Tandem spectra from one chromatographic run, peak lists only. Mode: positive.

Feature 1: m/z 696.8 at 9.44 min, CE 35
(560.1,143)
(560.8,1000)
(561.5,27)
(582.9,62)
(602.9,69)
(609.1,22)
(678.0,54)
(678.9,97)
(679.7,22)
(696.9,40)

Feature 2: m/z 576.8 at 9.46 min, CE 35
(302.9,86)
(392.4,70)
(400.8,75)
(440.9,231)
(461.8,228)
(462.5,184)
(463.1,625)
(472.3,67)
(481.9,179)
(482.9,383)
(488.8,71)
(505.8,70)
(533.1,78)
(540.7,215)
(548.8,124)
(558.0,476)
(558.9,1000)
(560.1,118)

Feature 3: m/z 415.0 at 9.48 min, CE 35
(300.8,102)
(318.7,27)
(321.0,46)
(327.0,1000)
(344.5,55)
(345.1,25)
(371.0,22)
(391.5,22)
(396.7,199)
(397.8,89)
(398.9,34)
(415.2,22)

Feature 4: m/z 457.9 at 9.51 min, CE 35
(159.0,1000)
(300.1,93)
(320.9,235)
(332.7,127)
(341.0,100)
(343.4,374)
(344.0,137)
(361.7,110)
(363.2,654)
(363.9,437)
(377.9,92)
(384.1,108)
(399.8,101)
(438.8,328)
(439.8,662)
(440.7,704)
(443.1,119)
(457.9,179)

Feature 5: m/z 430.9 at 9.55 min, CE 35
(158.9,1000)
(294.4,48)
(295.0,187)
(316.9,176)
(320.9,30)
(334.9,53)
(336.4,51)
(337.0,375)
(341.1,193)
(342.0,319)
(343.1,225)
(358.7,59)
(360.0,91)
(360.8,31)
(412.0,82)
(413.0,243)
(413.8,36)
(430.7,55)

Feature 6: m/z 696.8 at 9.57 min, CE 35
(475.0,27)
(560.3,101)
(561.0,1000)
(581.5,30)
(582.7,140)
(602.8,61)
(678.2,40)
(679.1,51)

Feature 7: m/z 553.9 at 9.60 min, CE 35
(159.1,404)
(379.0,109)
(417.0,210)
(439.0,505)
(440.0,581)
(457.0,148)
(457.8,112)
(459.1,209)
(459.9,281)
(473.3,107)
(477.9,187)
(494.8,232)
(496.2,142)
(509.2,127)
(535.0,480)
(535.8,1000)
(536.9,106)
(553.8,119)

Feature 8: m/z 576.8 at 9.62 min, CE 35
(355.0,118)
(389.7,66)
(415.2,71)
(439.8,110)
(440.8,484)
(461.7,280)
(462.9,273)
(479.2,63)
(482.0,94)
(482.9,366)
(535.8,113)
(540.0,78)
(543.9,63)
(545.9,79)
(557.9,557)
(558.9,1000)
(559.8,160)
(576.5,130)

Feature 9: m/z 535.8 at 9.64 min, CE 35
(398.9,27)
(421.3,287)
(422.0,1000)
(439.0,131)
(439.9,453)
(440.9,25)
(441.8,41)
(460.6,29)
(463.1,35)
(464.1,24)
(473.5,32)
(490.7,22)
(516.8,53)
(517.9,239)
(519.1,137)
(520.1,80)
(521.0,22)
(535.9,22)

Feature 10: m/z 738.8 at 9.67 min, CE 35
(518.5,204)
(562.1,272)
(602.0,319)
(602.9,421)
(616.2,183)
(624.1,1000)
(625.0,720)
(631.5,176)
(644.8,383)
(653.6,305)
(659.1,198)
(676.2,440)
(693.9,257)
(695.1,311)
(704.7,158)
(720.0,401)
(721.1,833)
(721.8,259)

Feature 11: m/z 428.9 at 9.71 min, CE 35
(159.0,1000)
(294.9,204)
(316.1,49)
(317.0,216)
(335.0,40)
(336.8,622)
(341.3,161)
(342.1,460)
(343.2,248)
(358.4,24)
(359.1,40)
(359.8,59)
(386.0,39)
(387.0,24)
(412.2,123)
(413.0,318)
(413.9,42)

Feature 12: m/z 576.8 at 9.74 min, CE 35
(174.7,190)
(368.9,106)
(392.0,163)
(401.3,115)
(441.0,161)
(461.9,268)
(462.9,286)
(479.9,152)
(480.8,164)
(482.2,129)
(482.9,426)
(529.2,119)
(533.0,260)
(535.8,104)
(552.7,118)
(558.0,594)
(558.7,1000)
(559.5,347)

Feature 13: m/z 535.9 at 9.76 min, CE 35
(399.2,32)
(420.8,51)
(421.9,1000)
(439.6,443)
(442.1,61)
(491.4,42)
(494.6,39)
(517.4,99)
(518.1,174)
(519.0,145)
(520.1,77)
(520.9,24)

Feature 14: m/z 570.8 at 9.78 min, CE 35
(300.8,115)
(436.9,703)
(458.3,183)
(459.0,384)
(478.1,396)
(478.9,347)
(488.1,72)
(492.3,91)
(495.0,89)
(498.7,73)
(508.9,80)
(530.0,58)
(537.1,63)
(540.7,58)
(549.0,68)
(554.1,419)
(554.9,1000)
(555.7,707)

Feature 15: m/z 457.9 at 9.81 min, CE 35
(158.9,902)
(190.6,76)
(321.0,122)
(342.8,92)
(344.0,247)
(364.0,289)
(370.3,71)
(387.0,231)
(397.9,71)
(398.9,75)
(414.0,203)
(415.9,71)
(437.8,101)
(439.3,295)
(439.9,1000)
(440.8,188)
(442.8,87)
(457.8,184)

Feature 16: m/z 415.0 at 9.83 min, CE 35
(279.0,32)
(301.0,100)
(321.0,27)
(321.8,23)
(327.0,1000)
(344.4,50)
(345.0,59)
(374.1,26)
(396.8,206)
(397.9,61)
(399.1,67)

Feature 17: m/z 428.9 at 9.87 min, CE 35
(159.0,1000)
(208.1,25)
(294.5,65)
(295.1,168)
(316.2,55)
(316.9,196)
(334.6,115)
(336.9,580)
(341.1,105)
(342.0,381)
(343.1,361)
(359.2,42)
(386.7,26)
(402.8,21)
(412.2,130)
(412.9,273)
(413.9,41)

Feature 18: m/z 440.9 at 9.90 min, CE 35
(159.0,979)
(244.8,39)
(269.1,39)
(305.0,76)
(325.9,43)
(326.8,35)
(346.2,160)
(347.0,165)
(352.3,46)
(367.0,38)
(395.9,37)
(397.1,36)
(399.8,90)
(421.9,622)
(422.9,758)
(423.9,1000)
(432.6,31)
(440.7,102)

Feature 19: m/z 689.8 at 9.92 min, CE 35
(502.2,113)
(509.3,98)
(528.3,157)
(553.3,114)
(554.0,415)
(555.0,282)
(559.5,105)
(576.0,424)
(576.9,1000)
(596.0,488)
(596.9,941)
(605.1,144)
(627.9,97)
(645.8,109)
(647.0,180)
(662.1,125)
(671.9,709)
(672.9,784)

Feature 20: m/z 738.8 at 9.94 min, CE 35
(466.8,280)
(472.4,205)
(562.2,164)
(601.9,241)
(602.7,1000)
(603.3,182)
(624.1,437)
(624.8,393)
(626.8,137)
(643.1,191)
(644.9,350)
(652.5,214)
(675.2,195)
(692.5,253)
(715.8,129)
(720.0,395)
(720.9,612)
(721.7,369)

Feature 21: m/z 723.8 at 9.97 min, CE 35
(215.8,29)
(431.0,142)
(498.0,47)
(542.2,28)
(586.8,63)
(588.0,190)
(608.2,48)
(609.1,255)
(609.9,1000)
(628.0,31)
(629.8,170)
(676.6,94)
(678.9,52)
(679.9,28)
(696.7,70)
(704.8,133)
(705.9,264)
(723.8,28)

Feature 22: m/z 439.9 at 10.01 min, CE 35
(158.9,1000)
(304.9,49)
(315.0,23)
(325.1,26)
(327.0,110)
(343.0,47)
(346.4,107)
(347.2,73)
(361.1,55)
(396.0,46)
(397.0,40)
(399.3,50)
(400.0,33)
(411.0,38)
(421.9,578)
(422.9,520)
(423.9,734)
(439.5,170)

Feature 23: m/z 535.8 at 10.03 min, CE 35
(399.0,21)
(399.9,22)
(421.2,135)
(421.9,1000)
(439.7,417)
(441.0,77)
(441.8,57)
(490.0,27)
(516.9,83)
(517.9,213)
(518.9,149)
(520.0,45)

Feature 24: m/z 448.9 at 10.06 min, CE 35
(158.9,118)
(165.1,58)
(278.3,74)
(280.9,98)
(313.0,423)
(334.8,379)
(353.0,87)
(354.9,537)
(359.8,88)
(404.0,58)
(405.0,202)
(413.1,87)
(419.0,82)
(428.3,62)
(429.8,128)
(430.9,1000)
(431.9,146)
(449.0,69)

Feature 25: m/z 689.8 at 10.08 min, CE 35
(554.0,941)
(554.9,461)
(555.6,153)
(576.2,1000)
(576.9,588)
(594.8,146)
(596.1,312)
(596.9,474)
(606.0,205)
(611.6,210)
(626.7,171)
(634.4,177)
(644.6,202)
(646.9,222)
(661.3,223)
(672.1,877)
(672.8,888)
(673.8,413)

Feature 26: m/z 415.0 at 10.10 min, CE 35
(300.8,90)
(303.0,22)
(321.0,49)
(326.9,1000)
(340.1,28)
(344.5,59)
(345.1,35)
(370.0,29)
(370.9,22)
(373.9,21)
(396.9,192)
(397.9,81)
(414.7,52)

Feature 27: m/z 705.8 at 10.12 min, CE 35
(416.0,141)
(417.6,200)
(424.9,241)
(435.1,235)
(522.6,123)
(570.4,407)
(571.4,324)
(591.6,285)
(592.6,1000)
(610.2,123)
(611.6,227)
(612.9,660)
(619.1,175)
(635.0,207)
(643.1,235)
(688.0,648)
(688.9,521)
(705.9,196)

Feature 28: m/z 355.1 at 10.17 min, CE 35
(267.0,1000)
(285.0,118)
(337.1,38)
(339.1,36)

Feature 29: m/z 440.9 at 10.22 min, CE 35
(159.0,600)
(303.9,26)
(305.0,78)
(325.8,55)
(326.9,114)
(343.2,27)
(346.8,196)
(377.8,37)
(380.0,34)
(395.9,37)
(397.2,27)
(399.7,63)
(405.0,26)
(412.3,33)
(421.8,599)
(422.8,669)
(424.0,1000)
(440.8,101)

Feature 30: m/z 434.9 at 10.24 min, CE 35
(272.1,92)
(279.0,126)
(295.1,83)
(298.3,98)
(321.0,187)
(337.7,83)
(339.9,273)
(340.9,993)
(355.0,150)
(358.8,132)
(374.1,168)
(390.4,87)
(405.0,92)
(414.6,126)
(416.3,952)
(417.0,1000)
(417.8,333)
(434.7,118)

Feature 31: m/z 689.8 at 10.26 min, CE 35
(511.8,138)
(519.8,170)
(555.0,802)
(556.1,108)
(575.7,370)
(576.7,481)
(577.3,233)
(589.0,103)
(592.9,249)
(596.8,357)
(615.2,99)
(618.2,117)
(619.3,154)
(629.7,148)
(654.9,154)
(671.8,406)
(672.6,1000)
(673.6,312)

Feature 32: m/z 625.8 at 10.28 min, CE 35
(333.8,143)
(423.9,92)
(488.8,210)
(510.2,100)
(511.1,584)
(511.9,100)
(527.3,146)
(531.0,440)
(531.8,245)
(537.1,172)
(545.9,161)
(549.6,107)
(580.5,134)
(590.9,88)
(606.9,873)
(607.7,1000)
(608.8,346)
(625.7,127)

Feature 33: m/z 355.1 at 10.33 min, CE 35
(267.0,1000)
(284.9,130)
(336.9,49)
(339.1,38)

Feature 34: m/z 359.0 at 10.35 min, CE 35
(244.9,40)
(246.7,22)
(261.0,22)
(264.8,104)
(268.1,33)
(269.2,145)
(270.2,129)
(271.0,54)
(298.7,21)
(314.6,49)
(317.6,22)
(327.0,92)
(338.8,26)
(341.0,1000)
(341.9,58)
(344.6,23)
(358.9,46)

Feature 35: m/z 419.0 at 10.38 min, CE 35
(283.1,22)
(304.8,105)
(306.9,24)
(325.0,221)
(327.9,21)
(329.0,30)
(330.2,49)
(342.9,28)
(362.8,30)
(377.8,23)
(400.3,69)
(401.0,1000)
(401.9,47)
(403.1,134)
(418.9,31)

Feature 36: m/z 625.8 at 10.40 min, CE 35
(471.1,104)
(489.1,313)
(490.1,134)
(493.0,334)
(505.5,237)
(510.8,466)
(512.0,552)
(528.7,216)
(530.4,308)
(531.3,147)
(532.1,367)
(538.1,130)
(583.5,139)
(584.6,109)
(594.1,154)
(607.0,1000)
(608.0,799)
(608.7,297)

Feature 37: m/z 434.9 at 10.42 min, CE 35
(169.0,84)
(319.0,88)
(320.1,123)
(321.0,127)
(337.1,60)
(340.8,925)
(345.9,76)
(355.0,81)
(358.4,61)
(375.2,83)
(377.0,65)
(388.9,91)
(390.0,112)
(393.9,61)
(404.8,77)
(416.0,361)
(416.9,1000)
(418.0,57)

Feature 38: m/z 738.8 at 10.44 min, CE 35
(553.8,197)
(578.2,234)
(601.9,408)
(603.0,643)
(607.0,236)
(623.9,710)
(624.8,1000)
(644.3,271)
(645.0,544)
(662.9,260)
(674.9,321)
(684.8,198)
(694.6,244)
(718.3,252)
(719.8,561)
(720.9,548)
(721.9,300)
(739.1,213)

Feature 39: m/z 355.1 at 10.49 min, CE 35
(267.0,1000)
(285.0,127)
(336.9,54)
(339.2,41)

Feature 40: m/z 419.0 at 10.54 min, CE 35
(304.9,153)
(324.1,33)
(324.8,234)
(326.0,32)
(329.2,27)
(330.2,37)
(342.9,42)
(375.4,22)
(391.2,22)
(398.7,29)
(401.0,1000)
(402.0,66)
(403.1,278)
(418.8,37)

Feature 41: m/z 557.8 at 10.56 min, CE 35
(225.9,59)
(404.1,93)
(421.2,209)
(422.1,1000)
(439.8,408)
(443.2,408)
(443.9,573)
(462.9,82)
(464.0,87)
(469.2,60)
(499.8,55)
(501.7,79)
(516.9,121)
(538.2,113)
(539.0,217)
(539.9,744)
(540.7,68)
(557.8,83)

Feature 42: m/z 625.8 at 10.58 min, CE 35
(489.1,292)
(490.0,164)
(493.4,204)
(510.4,197)
(511.0,783)
(511.8,496)
(529.2,141)
(531.1,757)
(532.0,169)
(536.9,119)
(549.2,95)
(565.5,118)
(567.6,96)
(582.0,218)
(602.6,104)
(606.7,1000)
(607.9,999)
(608.8,240)

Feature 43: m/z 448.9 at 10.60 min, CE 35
(159.0,330)
(281.2,270)
(312.1,127)
(312.7,92)
(328.3,77)
(335.1,429)
(339.9,71)
(352.4,125)
(355.0,632)
(371.0,144)
(377.1,87)
(387.0,165)
(388.1,111)
(404.8,169)
(430.1,469)
(430.9,1000)
(431.9,181)
(448.9,220)

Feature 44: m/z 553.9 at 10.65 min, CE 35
(159.0,426)
(275.0,53)
(394.9,78)
(417.1,92)
(418.1,162)
(438.9,169)
(439.9,366)
(449.9,55)
(459.1,120)
(459.9,197)
(464.6,66)
(494.2,69)
(509.0,70)
(512.8,55)
(515.3,70)
(535.0,533)
(535.9,1000)
(536.8,98)

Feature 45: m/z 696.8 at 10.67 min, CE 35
(560.0,87)
(560.9,1000)
(581.2,31)
(582.7,108)
(603.0,60)
(633.5,31)
(678.7,127)
(679.8,36)
(696.7,43)

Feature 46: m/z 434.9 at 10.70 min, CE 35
(298.9,146)
(320.1,133)
(321.1,65)
(339.0,90)
(340.9,1000)
(344.0,53)
(346.0,73)
(349.9,52)
(354.2,71)
(358.8,94)
(390.6,163)
(392.1,48)
(393.6,107)
(404.1,59)
(416.2,354)
(416.9,808)
(417.9,125)
(434.8,100)

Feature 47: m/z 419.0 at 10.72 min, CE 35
(282.3,20)
(304.9,89)
(305.8,25)
(322.9,20)
(325.0,174)
(329.0,25)
(330.1,93)
(347.8,21)
(374.9,56)
(377.7,26)
(400.2,82)
(401.1,1000)
(402.1,61)
(403.1,279)
(418.9,28)

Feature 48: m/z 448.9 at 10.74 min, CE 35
(158.9,436)
(164.7,108)
(280.7,129)
(312.9,217)
(318.4,102)
(335.0,503)
(354.3,251)
(355.1,260)
(361.0,139)
(368.1,96)
(386.0,190)
(388.3,163)
(417.1,134)
(418.5,115)
(421.0,101)
(430.1,438)
(430.9,1000)
(432.0,206)

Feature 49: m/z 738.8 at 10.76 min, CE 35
(255.9,126)
(514.8,263)
(552.0,147)
(581.8,199)
(600.3,239)
(601.4,175)
(602.9,198)
(623.8,469)
(624.9,582)
(643.0,174)
(644.9,381)
(652.8,152)
(693.1,119)
(707.0,244)
(717.6,172)
(718.4,144)
(720.1,1000)
(720.8,725)

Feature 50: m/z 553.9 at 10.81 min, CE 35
(159.0,656)
(417.0,201)
(417.9,329)
(438.7,584)
(439.6,329)
(440.3,214)
(446.2,152)
(458.8,268)
(460.0,302)
(465.3,248)
(477.4,151)
(490.6,248)
(508.8,334)
(509.7,161)
(517.8,180)
(535.1,736)
(535.9,1000)
(536.9,282)

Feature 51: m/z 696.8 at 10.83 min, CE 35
(560.8,1000)
(582.2,37)
(583.1,107)
(600.3,25)
(602.9,43)
(678.8,120)
(679.9,27)

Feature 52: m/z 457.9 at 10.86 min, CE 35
(159.0,913)
(258.6,73)
(289.9,71)
(322.2,65)
(334.9,65)
(343.9,270)
(361.9,117)
(362.7,150)
(363.8,151)
(369.8,114)
(395.8,131)
(399.8,60)
(411.4,85)
(439.8,1000)
(440.7,345)
(442.9,200)
(443.8,71)
(457.8,66)

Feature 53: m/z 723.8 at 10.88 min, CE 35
(524.8,65)
(549.2,54)
(586.8,214)
(587.9,228)
(591.1,51)
(609.2,614)
(610.0,1000)
(629.7,105)
(650.9,63)
(660.8,282)
(663.5,142)
(677.9,65)
(680.1,69)
(688.9,89)
(703.2,57)
(705.6,494)
(706.4,182)
(724.0,78)

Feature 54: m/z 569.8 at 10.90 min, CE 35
(339.5,63)
(383.3,39)
(433.1,196)
(438.1,81)
(454.8,240)
(455.9,234)
(456.8,52)
(472.9,89)
(474.8,72)
(475.8,106)
(507.4,38)
(523.8,107)
(526.0,70)
(527.6,73)
(533.9,41)
(550.6,107)
(551.8,1000)
(569.9,111)

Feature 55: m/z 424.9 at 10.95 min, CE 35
(159.0,1000)
(309.9,21)
(310.9,59)
(330.0,36)
(331.0,158)
(367.0,36)
(368.2,23)
(380.1,25)
(381.1,27)
(406.0,94)
(406.9,258)
(407.8,46)
(424.8,24)

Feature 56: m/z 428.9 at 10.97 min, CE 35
(159.0,1000)
(294.9,201)
(316.4,37)
(317.0,264)
(334.7,47)
(336.9,477)
(341.0,184)
(342.1,418)
(343.0,190)
(358.9,32)
(359.8,38)
(411.9,58)
(412.9,173)
(413.9,63)

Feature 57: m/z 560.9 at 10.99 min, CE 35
(159.0,135)
(423.9,195)
(425.0,450)
(426.1,96)
(446.8,552)
(465.0,70)
(466.2,133)
(467.0,794)
(488.8,161)
(498.9,76)
(515.2,108)
(517.1,67)
(519.8,103)
(535.5,96)
(542.1,500)
(543.0,1000)
(543.9,97)
(560.8,95)

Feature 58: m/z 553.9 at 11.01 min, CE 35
(159.1,194)
(417.0,121)
(417.9,109)
(437.2,75)
(438.7,87)
(439.8,357)
(441.1,59)
(456.1,49)
(459.1,89)
(460.0,150)
(473.5,87)
(480.8,55)
(493.3,45)
(507.6,108)
(509.1,46)
(524.4,86)
(534.9,531)
(535.9,1000)

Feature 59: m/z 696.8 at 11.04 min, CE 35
(560.4,466)
(561.1,1000)
(578.4,21)
(582.2,26)
(583.0,77)
(600.0,21)
(600.7,30)
(602.9,32)
(609.2,22)
(611.9,34)
(678.2,62)
(678.9,87)
(679.6,24)

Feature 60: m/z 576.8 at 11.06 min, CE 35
(223.0,71)
(355.2,97)
(401.2,81)
(436.2,68)
(440.6,282)
(461.9,157)
(462.9,562)
(480.1,137)
(481.8,220)
(482.9,391)
(501.2,89)
(506.7,100)
(509.6,214)
(530.1,70)
(558.9,1000)
(559.9,274)
(560.7,72)
(576.7,182)

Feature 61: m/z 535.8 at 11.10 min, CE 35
(421.7,1000)
(439.3,126)
(440.0,314)
(442.1,34)
(491.3,21)
(515.9,22)
(517.1,57)
(517.9,174)
(519.1,162)
(520.1,36)
(521.2,27)

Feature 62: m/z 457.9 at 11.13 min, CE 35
(158.9,913)
(249.2,58)
(294.9,48)
(322.1,137)
(329.3,77)
(343.0,223)
(343.9,398)
(361.8,146)
(362.9,126)
(363.8,424)
(393.6,74)
(413.9,272)
(425.3,103)
(438.9,164)
(439.9,1000)
(440.8,355)
(443.2,135)
(457.6,64)

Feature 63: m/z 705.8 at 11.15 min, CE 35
(423.9,114)
(531.4,153)
(570.1,482)
(570.9,324)
(592.0,1000)
(592.9,696)
(609.9,114)
(612.4,252)
(613.0,516)
(630.3,125)
(662.1,129)
(664.7,249)
(677.6,142)
(679.5,128)
(687.9,454)
(688.8,747)
(689.8,237)
(694.6,167)

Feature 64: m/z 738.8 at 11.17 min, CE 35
(464.2,147)
(561.1,94)
(601.0,74)
(601.9,578)
(602.8,201)
(615.7,73)
(620.8,86)
(623.9,370)
(624.9,412)
(641.3,142)
(642.4,193)
(643.0,98)
(662.3,159)
(694.3,97)
(720.0,279)
(720.9,1000)
(721.8,332)
(738.5,166)

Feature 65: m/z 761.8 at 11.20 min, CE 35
(562.0,131)
(587.1,129)
(615.0,116)
(624.9,340)
(626.0,283)
(629.0,281)
(647.0,1000)
(647.8,347)
(665.0,208)
(665.7,190)
(674.9,125)
(717.8,112)
(725.3,159)
(726.2,169)
(734.0,112)
(742.6,731)
(743.6,473)
(744.7,465)

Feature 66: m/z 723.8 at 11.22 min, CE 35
(388.1,94)
(452.7,176)
(496.8,90)
(547.0,118)
(588.1,344)
(588.9,826)
(609.9,812)
(610.8,1000)
(627.8,126)
(628.5,103)
(630.1,121)
(630.9,361)
(639.5,145)
(666.2,84)
(680.7,96)
(705.8,147)
(706.8,872)
(707.8,699)

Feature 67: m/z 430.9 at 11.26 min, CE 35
(158.9,1000)
(294.9,228)
(316.8,175)
(334.9,32)
(336.9,393)
(340.9,71)
(342.0,228)
(343.0,160)
(387.3,28)
(412.1,63)
(412.9,195)
(414.0,22)

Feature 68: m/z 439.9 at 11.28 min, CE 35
(159.0,877)
(305.0,30)
(326.0,103)
(326.9,29)
(346.8,150)
(355.1,39)
(395.8,28)
(399.8,46)
(420.6,40)
(421.9,1000)
(422.9,607)
(423.9,326)
(439.9,88)

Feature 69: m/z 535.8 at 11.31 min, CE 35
(400.0,22)
(420.9,62)
(421.9,1000)
(439.0,52)
(439.7,373)
(441.0,20)
(442.0,44)
(492.3,32)
(517.0,145)
(517.8,149)
(518.9,173)
(520.0,45)
(521.0,24)

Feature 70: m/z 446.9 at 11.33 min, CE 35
(159.0,307)
(164.9,139)
(177.2,90)
(280.8,237)
(313.1,169)
(322.4,82)
(334.4,126)
(335.1,539)
(355.0,518)
(364.1,83)
(388.3,80)
(389.1,97)
(404.3,82)
(407.7,215)
(421.3,99)
(430.2,360)
(430.9,1000)
(432.0,320)

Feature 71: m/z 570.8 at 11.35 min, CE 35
(301.1,60)
(343.2,49)
(426.3,68)
(436.4,297)
(437.0,438)
(445.9,49)
(458.1,244)
(459.1,268)
(475.8,52)
(478.1,250)
(478.8,282)
(524.0,48)
(528.9,70)
(532.0,66)
(538.2,63)
(553.9,276)
(554.9,1000)
(555.9,241)

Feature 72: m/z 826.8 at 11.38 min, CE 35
(560.9,38)
(640.3,31)
(653.7,49)
(689.7,562)
(690.7,1000)
(708.4,76)
(711.7,199)
(712.8,173)
(730.5,32)
(732.9,120)
(740.9,33)
(778.2,43)
(782.0,33)
(804.0,32)
(808.0,105)
(808.9,91)
(809.9,38)
(826.6,46)

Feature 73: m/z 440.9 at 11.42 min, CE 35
(159.0,1000)
(327.0,56)
(344.9,40)
(346.3,30)
(346.9,214)
(347.7,23)
(364.8,46)
(378.1,30)
(380.1,22)
(396.5,67)
(399.8,39)
(404.0,36)
(412.9,43)
(421.8,656)
(422.8,680)
(423.9,469)
(438.7,36)
(440.8,96)

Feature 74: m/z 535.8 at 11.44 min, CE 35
(399.1,51)
(421.9,1000)
(437.9,22)
(439.3,182)
(439.9,310)
(440.8,57)
(441.8,32)
(489.9,23)
(517.1,102)
(517.9,120)
(518.9,156)
(520.0,57)
(521.1,25)

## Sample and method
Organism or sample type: Homo sapiens
Instrument: Thermo LTQ XL
Method: gel loaded with 175ug_Peptide
Treatment: exercise on treadmill
Fraction: gel slice 9
Material: sweat
Sample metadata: chromatography: Reversed phase; Easy-Spray PepMap 50µm x 150µm, 100Å, 2µm
Dataset: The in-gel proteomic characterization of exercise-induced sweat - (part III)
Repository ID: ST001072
